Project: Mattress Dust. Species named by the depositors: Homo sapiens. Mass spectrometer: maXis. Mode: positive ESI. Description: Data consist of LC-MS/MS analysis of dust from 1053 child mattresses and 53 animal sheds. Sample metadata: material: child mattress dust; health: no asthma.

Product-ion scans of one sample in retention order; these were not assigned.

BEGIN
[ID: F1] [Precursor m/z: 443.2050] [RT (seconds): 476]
[142.9382:15]
[363.2485:5]
[443.2039:100]
END

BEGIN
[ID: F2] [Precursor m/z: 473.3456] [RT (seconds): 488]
[113.9646:9]
[115.9633:13]
[117.9624:5]
[195.9226:6]
[473.3452:100]
END

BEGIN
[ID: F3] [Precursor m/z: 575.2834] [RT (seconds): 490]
[149.0236:4]
[455.3385:11]
[575.2841:100]
END

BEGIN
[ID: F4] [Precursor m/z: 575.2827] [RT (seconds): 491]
[455.3359:12]
[456.3432:4]
[575.2825:100]
END

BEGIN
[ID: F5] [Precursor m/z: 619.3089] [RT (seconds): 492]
[499.3572:9]
[500.3675:5]
[539.3589:6]
[619.3090:100]
END

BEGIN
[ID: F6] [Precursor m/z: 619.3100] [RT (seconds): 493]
[499.3625:10]
[500.3550:3]
[619.3098:100]
END

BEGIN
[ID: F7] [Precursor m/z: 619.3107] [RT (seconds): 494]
[265.1057:2]
[499.3622:6]
[500.3616:4]
[501.3768:1]
[537.3315:1]
[539.3553:2]
[619.3102:100]
END

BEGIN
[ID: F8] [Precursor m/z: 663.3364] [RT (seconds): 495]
[543.3892:6]
[544.3912:3]
[663.3365:100]
END

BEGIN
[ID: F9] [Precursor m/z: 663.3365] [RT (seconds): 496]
[543.3853:8]
[544.3911:1]
[561.3976:1]
[563.4048:1]
[583.3699:1]
[663.3361:100]
END

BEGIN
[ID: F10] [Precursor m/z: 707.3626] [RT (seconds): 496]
[587.4160:3]
[607.4292:3]
[707.3619:100]
END

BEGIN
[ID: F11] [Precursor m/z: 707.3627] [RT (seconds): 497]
[587.4110:4]
[588.4190:3]
[605.4314:3]
[606.4185:4]
[607.4268:6]
[608.4339:2]
[707.3619:100]
END

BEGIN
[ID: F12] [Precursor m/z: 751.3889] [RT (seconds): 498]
[649.4572:7]
[650.4368:6]
[651.4565:7]
[751.3854:100]
END

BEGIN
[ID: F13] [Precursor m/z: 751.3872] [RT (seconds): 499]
[649.4404:6]
[651.4581:7]
[751.3841:100]
END

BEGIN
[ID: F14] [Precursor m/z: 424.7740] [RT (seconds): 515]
[324.3268:100]
[325.3298:17]
[385.1776:9]
[386.1822:3]
[424.7738:4]
END

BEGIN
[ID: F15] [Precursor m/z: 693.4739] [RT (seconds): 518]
[693.4745:100]
END

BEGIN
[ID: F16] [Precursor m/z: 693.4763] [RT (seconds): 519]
[693.4744:100]
END

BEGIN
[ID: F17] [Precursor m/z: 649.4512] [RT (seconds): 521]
[649.3136:1]
[649.4507:100]
END

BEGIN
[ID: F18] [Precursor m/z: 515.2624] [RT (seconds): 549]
[142.9389:19]
[395.3118:6]
[515.2612:100]
END

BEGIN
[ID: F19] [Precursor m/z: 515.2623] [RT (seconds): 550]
[142.9368:9]
[391.2809:4]
[395.3127:6]
[435.3031:4]
[513.3461:4]
[515.2623:100]
END

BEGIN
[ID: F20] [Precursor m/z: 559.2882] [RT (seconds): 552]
[142.9382:4]
[149.0225:4]
[193.0529:5]
[439.3389:12]
[440.3434:4]
[455.3343:3]
[479.3322:4]
[559.2889:100]
END

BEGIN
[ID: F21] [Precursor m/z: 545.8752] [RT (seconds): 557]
[133.0862:91]
[144.0770:68]
[166.0907:75]
[177.1118:100]
[210.1110:42]
[243.1224:30]
[289.1613:36]
[333.1880:59]
[377.2183:36]
[419.2256:32]
END

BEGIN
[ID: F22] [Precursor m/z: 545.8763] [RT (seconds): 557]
[133.0862:83]
[135.0997:29]
[144.0771:100]
[166.0917:87]
[177.1140:67]
[188.1055:27]
[333.1870:41]
[377.2183:42]
[419.2229:34]
END

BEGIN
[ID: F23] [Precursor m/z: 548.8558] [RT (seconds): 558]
[133.0879:8]
[144.0775:10]
[177.1108:18]
[178.1154:8]
[546.3530:8]
[546.4057:10]
[548.8561:100]
END

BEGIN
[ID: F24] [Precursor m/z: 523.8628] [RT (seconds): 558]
[124.0802:23]
[133.0859:100]
[144.0768:34]
[166.0883:28]
[177.1133:50]
[221.1389:31]
[333.1869:54]
[375.1973:25]
[377.2147:27]
[378.2157:23]
END

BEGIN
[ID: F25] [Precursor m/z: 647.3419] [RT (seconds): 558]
[133.0825:2]
[239.0866:2]
[527.3924:4]
[528.3959:2]
[647.3421:100]
END

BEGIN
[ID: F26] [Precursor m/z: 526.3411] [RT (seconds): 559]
[133.0875:5]
[144.0754:6]
[166.0929:7]
[177.1086:6]
[333.1872:5]
[377.2160:7]
[419.2311:6]
[421.2399:4]
[523.8357:5]
[526.3391:100]
END

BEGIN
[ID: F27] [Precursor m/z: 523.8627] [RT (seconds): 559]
[111.1173:26]
[133.0861:100]
[144.0770:63]
[166.0900:42]
[177.1124:35]
[221.1411:32]
[289.1616:26]
[333.1845:28]
[377.2134:30]
[427.3144:26]
END

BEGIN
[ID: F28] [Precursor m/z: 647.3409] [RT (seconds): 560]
[133.0886:1]
[527.3933:3]
[528.4000:2]
[568.3746:1]
[647.3416:100]
END

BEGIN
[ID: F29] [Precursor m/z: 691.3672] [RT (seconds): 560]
[133.0848:1]
[571.4202:3]
[572.4358:1]
[691.3679:100]
END

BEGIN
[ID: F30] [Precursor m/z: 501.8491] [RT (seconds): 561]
[133.0859:97]
[144.0755:65]
[166.0887:56]
[177.1102:100]
[188.1059:52]
[221.1370:88]
[289.1597:48]
[333.1879:98]
[377.2133:70]
[443.3004:48]
END
